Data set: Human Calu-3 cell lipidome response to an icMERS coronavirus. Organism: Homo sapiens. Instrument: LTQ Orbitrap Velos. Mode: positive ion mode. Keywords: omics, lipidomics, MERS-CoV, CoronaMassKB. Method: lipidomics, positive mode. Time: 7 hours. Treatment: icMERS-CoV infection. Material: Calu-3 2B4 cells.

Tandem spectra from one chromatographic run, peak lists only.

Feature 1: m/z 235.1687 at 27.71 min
95.1110 8
117.1475 9
121.1213 11
123.1101 10
127.0115 13
129.0366 8
163.0742 7
173.1090 7
175.1251 18
179.0930 59
193.0596 56
207.1238 8
217.2442 100
218.2570 10

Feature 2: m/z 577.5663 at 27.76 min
239.2216 3
265.2094 4
282.2331 97
296.2477 100
466.0163 3
501.5625 4
517.2522 8
520.3629 3
521.3279 3
541.4878 3
546.4500 3
559.6738 12
560.4719 13
569.3735 6

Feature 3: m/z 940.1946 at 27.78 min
538.2647 8
566.2360 100
584.1636 40
681.7867 9
752.6751 8
763.5887 8
804.1165 10
853.7687 64
855.3146 70
859.4748 8
879.9041 26
896.7254 16
905.3214 14
918.4493 31

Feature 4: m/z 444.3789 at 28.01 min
167.0179 11
325.2803 17
341.1792 20
359.1881 41
360.1010 14
381.6583 11
384.1279 21
385.3043 20
387.2411 12
388.2885 10
399.4174 29
426.4551 80
427.4026 56
429.1034 100

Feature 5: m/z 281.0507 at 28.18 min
95.1202 5
123.0849 6
165.1387 5
170.1836 4
173.1283 4
184.1919 9
199.1980 6
211.1992 4
221.1439 5
225.2304 6
245.2824 14
246.2606 41
263.1628 68
264.2489 100

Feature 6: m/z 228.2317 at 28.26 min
97.1157 3
109.0193 3
110.9898 3
115.0342 2
128.1380 2
129.0009 2
151.1845 5
175.1167 33
186.1847 2
193.1115 88
210.1202 20
211.1286 100

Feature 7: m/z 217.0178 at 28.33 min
111.1033 4
115.0125 3
119.1123 3
121.0751 5
128.9970 5
151.1865 3
155.0276 47
157.0696 34
157.9593 6
159.0205 3
173.1381 67
175.0044 9
189.1617 12
199.0678 100

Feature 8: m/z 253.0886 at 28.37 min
95.1188 10
109.0826 10
127.0505 7
141.1205 11
143.1861 7
151.1533 7
169.1634 9
192.9386 49
195.0699 31
196.0452 8
210.9879 57
217.2159 10
235.1126 100
236.1128 11

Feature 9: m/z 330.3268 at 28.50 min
177.2118 4
203.1705 4
229.1461 8
244.9516 5
247.2460 5
253.0459 13
255.0166 7
270.2125 16
273.0818 8
285.0832 7
286.9110 5
312.3719 37
313.2879 100
315.7114 3

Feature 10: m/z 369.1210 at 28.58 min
128.9534 3
147.0654 38
149.0446 100
167.0552 11
181.0258 11
225.0426 5
281.0507 65
299.0612 40
327.0781 3
340.3573 9
341.3598 4
369.1258 3

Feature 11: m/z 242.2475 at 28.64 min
85.1029 27
131.1047 11
152.0952 11
182.0844 11
183.1362 24
184.0908 20
185.1664 23
187.2088 28
196.2401 12
197.0820 18
200.1470 28
205.2373 22
224.1857 100
225.2442 99

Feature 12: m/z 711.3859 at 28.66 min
369.2700 11
597.4189 2
613.5978 3
626.1465 4
651.5145 4
653.3313 100
665.6017 3
667.5637 5
668.2825 3
680.2939 6
693.4352 3

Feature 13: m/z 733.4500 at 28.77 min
184.0946 100
184.8701 22
596.5373 14
610.5190 13
648.3748 26
649.2648 21
670.5373 13
671.4443 19
672.7056 10
675.4571 25
689.2021 14
698.5886 23
715.8663 28
716.6865 32

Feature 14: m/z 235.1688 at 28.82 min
121.1382 5
161.0449 6
172.0668 4
175.1152 24
177.1134 9
178.1302 5
179.2003 17
180.1059 7
189.1417 12
191.1437 9
193.0556 51
194.8624 5
217.1879 100
218.0808 5

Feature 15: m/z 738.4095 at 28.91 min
113.8376 1
141.9583 1
167.8584 1
169.0415 1
191.1424 1
213.1247 11
228.2434 1
247.9922 1
401.0285 1
435.6533 1
548.2729 20
738.4072 100

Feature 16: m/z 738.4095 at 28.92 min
378.2039 4
548.3861 100
549.4518 34
595.0316 3
651.3734 3
653.5283 3
678.2528 3
679.5948 6
681.0519 4
695.5383 5
713.3950 3
720.5834 15
721.7314 5
723.5131 2

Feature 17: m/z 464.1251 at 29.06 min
113.0974 64
126.0256 72
128.9537 100
171.0357 77
202.9800 69
246.0192 73
292.0547 71
310.2070 71
310.7061 74
317.6718 66
321.2205 72
425.0579 72

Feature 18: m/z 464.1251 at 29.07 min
167.0706 10
177.0507 11
237.1804 20
251.1933 9
265.2612 9
361.3274 11
379.1114 12
404.3509 11
420.9615 17
427.3032 11
431.3844 10
445.3977 62
446.3434 100
447.1663 89

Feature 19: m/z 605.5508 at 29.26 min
209.1399 18
265.2996 98
267.3037 56
322.2583 40
487.2674 32
500.4209 38
509.3661 35
521.2374 25
531.9110 20
545.6471 71
547.5230 19
562.1526 27
587.4734 100
588.4941 91

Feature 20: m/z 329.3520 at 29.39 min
98.9837 100
128.9534 22
174.9912 14
181.0800 8
195.0368 13
226.8853 30
228.7423 10
275.9866 8
283.1216 9
290.9278 9
293.0581 10
301.3304 15
311.3116 18

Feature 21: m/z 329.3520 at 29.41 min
176.9785 12
195.1053 13
197.0055 9
209.2473 6
245.1273 12
246.9610 11
251.0232 39
253.0098 100
254.1435 11
255.1754 7
269.2204 7
273.2822 9
311.1970 51
312.2689 60

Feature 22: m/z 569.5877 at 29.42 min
97.9524 3
106.9679 3
115.0330 3
128.9532 9
215.9300 4
284.2941 56
285.2975 100
286.3007 48
337.3231 3
352.2291 3
456.8657 3
541.7950 3
551.2961 4

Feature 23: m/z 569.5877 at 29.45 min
284.2650 48
285.2645 100
286.2666 58
552.4339 2

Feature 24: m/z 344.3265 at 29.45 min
108.0760 6
128.9530 14
149.9788 7
169.1231 7
173.0956 10
201.1272 100
214.0275 6
247.1022 6

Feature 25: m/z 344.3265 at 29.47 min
106.0040 4
156.9115 3
171.0533 4
194.0305 4
201.2254 100
263.2036 4
280.2418 4
284.2708 9
287.0956 3
299.0826 7
299.8492 4
303.2017 4
327.2311 21
335.8414 5

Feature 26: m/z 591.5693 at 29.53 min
233.2062 10
251.8625 12
306.3571 73
307.3294 100
309.3495 13
505.2006 12
506.0656 35
507.2429 23
529.5874 16
533.4451 10
569.4667 10
573.2479 23
574.4568 79
582.9719 11

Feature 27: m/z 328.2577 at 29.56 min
136.9641 8
174.9192 6
184.1862 5
244.0976 7
251.0810 32
252.0063 7
252.9519 43
255.1714 6
273.0773 9
283.2141 5
292.1305 7
298.3702 8
310.2916 100
311.2237 48

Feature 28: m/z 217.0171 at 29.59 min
91.0762 1
94.8976 1
111.0438 6
113.9663 1
114.0908 2
124.9678 1
126.8628 1
155.0701 22
157.0968 1
173.0807 15
186.2307 1
199.0392 1
199.0964 3
217.0178 100

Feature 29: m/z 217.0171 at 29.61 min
83.0342 6
110.8610 5
114.9485 4
129.0484 3
155.0904 80
157.0791 42
158.0550 5
159.0583 10
160.8698 12
173.1004 79
174.9129 6
189.1272 3
199.1203 100
217.0136 55

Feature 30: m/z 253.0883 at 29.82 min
111.1378 8
151.0117 11
163.0686 7
165.1381 9
177.1172 7
193.0436 44
194.9875 30
196.1256 7
197.1468 11
207.1653 9
211.0575 68
225.1176 7
235.1830 100
236.1827 13

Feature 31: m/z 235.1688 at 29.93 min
109.0501 6
136.9587 16
141.0225 5
145.0217 5
149.1617 5
163.0276 6
165.0135 6
175.0257 13
179.0596 48
180.0993 14
192.9497 100
207.0682 11
217.1050 77
218.0511 27

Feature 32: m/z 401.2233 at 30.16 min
128.9529 3
163.1115 1
230.8060 1
251.7895 1
289.0951 2
299.8427 1
311.2951 2
339.4063 1
345.1608 21
346.1641 3
355.3039 1
383.3331 2
401.2230 100

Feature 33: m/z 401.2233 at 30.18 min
135.0402 9
257.2507 6
301.2155 16
311.7611 7
316.9418 10
327.3019 10
341.1966 8
345.2203 100
346.2174 17
355.4066 6
359.2846 13
365.2009 17
383.4403 47
392.9140 27

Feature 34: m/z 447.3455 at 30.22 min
85.0745 9
99.1289 9
140.9947 57
180.9713 7
289.1800 45
307.1854 18
342.9672 7
389.2076 7
391.2621 9
403.0810 11
429.3730 50
430.2992 12
431.1816 34
447.3512 100

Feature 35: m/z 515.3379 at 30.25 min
313.2563 12
355.0446 14
357.2404 14
417.4333 9
433.5084 10
441.3747 16
456.1618 13
457.3410 13
459.3911 33
471.2187 15
483.7076 9
497.3582 100
498.3865 67
506.4655 10

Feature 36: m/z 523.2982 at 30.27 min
116.9733 15
193.0494 6
221.0541 13
309.2414 15
325.1724 49
400.3463 6
401.2224 100
441.4190 4
445.2732 6
463.3166 6
478.7866 4
505.3238 20
506.4366 4
514.8685 4

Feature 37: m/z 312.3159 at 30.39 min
228.2360 2
242.3062 2
256.2487 2
275.3195 3
276.3475 3
277.2802 44
294.3046 8
295.2872 100

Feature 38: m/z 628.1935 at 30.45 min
206.9923 10
223.0863 45
341.4178 20
355.1035 11
371.1196 100
445.2690 51
486.5190 9
540.6739 9
543.4344 17
544.2344 12
593.2078 50
610.0585 33
611.0089 21
611.6655 36

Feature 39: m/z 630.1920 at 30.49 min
223.0557 47
371.0460 83
372.2990 25
373.1486 76
447.1940 29
530.7672 23
544.9650 22
567.4543 21
570.2181 38
586.1383 22
595.1185 76
611.6421 44
612.4641 100
613.4897 68

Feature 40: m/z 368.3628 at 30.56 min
106.0826 7
235.2342 7
254.1111 6
281.1006 5
284.3220 5
287.0702 8
295.3101 11
308.3769 16
311.3085 7
326.3315 10
327.2351 11
340.3654 100
350.3455 54
351.3690 23

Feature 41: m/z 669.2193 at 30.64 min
295.3459 60
441.3160 17
489.3149 19
571.5020 81
584.0615 38
585.1032 28
609.4913 35
610.8009 29
622.3878 20
633.4815 28
634.7726 18
646.4274 17
651.4750 100
652.3009 38

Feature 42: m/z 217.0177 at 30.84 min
109.0431 7
111.1359 8
119.0537 4
120.9952 6
129.0307 10
130.0163 5
133.0790 4
155.0163 100
157.0723 64
158.1251 10
173.1208 92
174.0602 8
175.0021 5
199.1594 77

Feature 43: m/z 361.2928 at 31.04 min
149.1143 9
175.1670 9
177.1358 18
188.1858 9
216.1683 20
228.0493 9
249.2459 13
284.2095 17
294.2007 21
312.2862 26
325.3116 11
333.3515 10
343.2584 100
344.3143 57

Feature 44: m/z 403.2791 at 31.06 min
136.9106 16
329.2462 100
330.2226 8
385.3195 4

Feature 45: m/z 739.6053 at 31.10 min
455.3431 27
539.7933 29
586.8516 30
624.3422 33
641.5955 39
654.1274 31
655.3599 55
666.0978 59
680.5062 47
681.6063 27
699.1854 37
710.5746 32
721.5930 100
722.7074 58

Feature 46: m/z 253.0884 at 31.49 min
121.0764 5
153.1371 5
169.0718 10
177.0726 5
192.1062 4
193.0325 34
195.0537 25
207.2053 7
211.0182 55
212.0351 4
217.1859 20
235.2318 100
236.2522 9
237.2715 5

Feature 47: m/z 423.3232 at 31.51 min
281.3038 8
335.3112 6
339.1172 6
363.2897 11
365.2833 6
377.3505 10
380.2170 7
381.2452 6
382.1853 23
387.3988 13
388.2781 8
405.3102 100
406.2489 34
414.8309 10

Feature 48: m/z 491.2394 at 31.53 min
164.9895 16
184.9534 37
206.9016 70
263.2473 14
297.1461 15
402.9259 22
431.3766 64
433.3315 31
434.4059 36
435.3291 43
473.3957 100
474.4200 19
483.0759 16
489.2468 64

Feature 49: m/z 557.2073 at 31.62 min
183.1074 19
339.9440 17
375.7113 4
472.2453 18
475.1096 4
481.3911 5
497.3967 8
499.4109 8
501.4401 4
521.3688 4
538.3325 3
539.4379 42
540.3040 100
548.2219 4

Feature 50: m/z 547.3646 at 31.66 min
165.0325 16
289.1985 10
349.6953 10
428.3476 19
461.3892 16
463.3333 19
469.8370 17
487.4728 55
489.5079 37
500.5968 12
502.8426 18
505.2272 10
529.4153 100
530.3942 59

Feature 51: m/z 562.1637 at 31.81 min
254.8941 7
309.3041 6
361.3083 100
362.2239 34
477.2413 10
502.5989 29
503.6982 7
505.2650 6
516.5069 38
517.3969 66
527.5613 7
543.4578 35
544.4496 71
545.4745 22

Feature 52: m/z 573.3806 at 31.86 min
267.0302 25
309.1933 14
485.4562 17
497.3116 24
510.4903 13
513.3084 22
514.4525 17
515.3818 26
528.6978 16
530.2861 17
537.3708 16
554.5970 19
555.4989 100
556.5013 24

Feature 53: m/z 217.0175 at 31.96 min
109.0600 3
111.0169 19
114.0715 5
115.0346 6
129.0345 5
153.0962 3
155.1022 83
157.0856 67
158.1048 3
173.0761 100
175.1266 10
189.2385 4
199.1124 72
215.1146 3

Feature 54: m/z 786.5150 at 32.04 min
183.9996 100
480.4452 11
481.3314 6
493.3445 6
502.2596 14
503.2613 7
601.6685 9
701.5377 10
702.6129 5
723.8411 7
727.7104 9
728.5133 6
768.4644 18
769.7394 16

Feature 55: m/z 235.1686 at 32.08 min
85.0796 4
127.0870 4
133.0955 3
151.0766 4
157.0633 5
175.0013 20
176.1135 6
177.1545 9
179.1660 26
180.1191 8
193.1001 23
217.1259 72
217.9586 10
235.1670 100

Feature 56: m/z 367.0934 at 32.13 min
123.0895 5
165.1230 7
181.0622 7
253.2599 5
265.2286 13
293.2605 5
305.2285 6
307.2830 11
308.9635 89
310.1125 7
321.3570 6
331.3988 10
340.0922 30
349.2935 100

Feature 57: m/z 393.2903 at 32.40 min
109.1011 6
113.9107 3
128.9538 11
146.8736 3
149.0231 100
150.0265 93
151.0278 37
208.8318 3
240.8315 3
314.2612 4
323.0448 3
327.3415 3
351.3604 4

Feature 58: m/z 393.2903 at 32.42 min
71.0707 16
113.1393 28
114.1254 21
148.9226 92
149.9385 93
151.0479 59
168.0368 23
262.2021 21
263.2560 17
279.2964 27
280.1404 67
281.1479 100
335.3734 22
375.4216 44

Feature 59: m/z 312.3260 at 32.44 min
109.0630 12
165.0264 14
222.2795 12
226.9626 20
238.2071 30
239.2400 33
240.2224 100
253.2481 23
256.2329 32
257.2873 15
258.3176 39
277.2563 24
294.1873 44
295.2696 86

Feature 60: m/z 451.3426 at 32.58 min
235.1548 7
277.2209 12
323.2924 7
363.2852 9
365.9343 11
367.0372 14
369.0039 9
370.2354 7
391.2990 17
392.1438 8
393.3167 11
415.4131 13
433.4133 100
434.4580 24
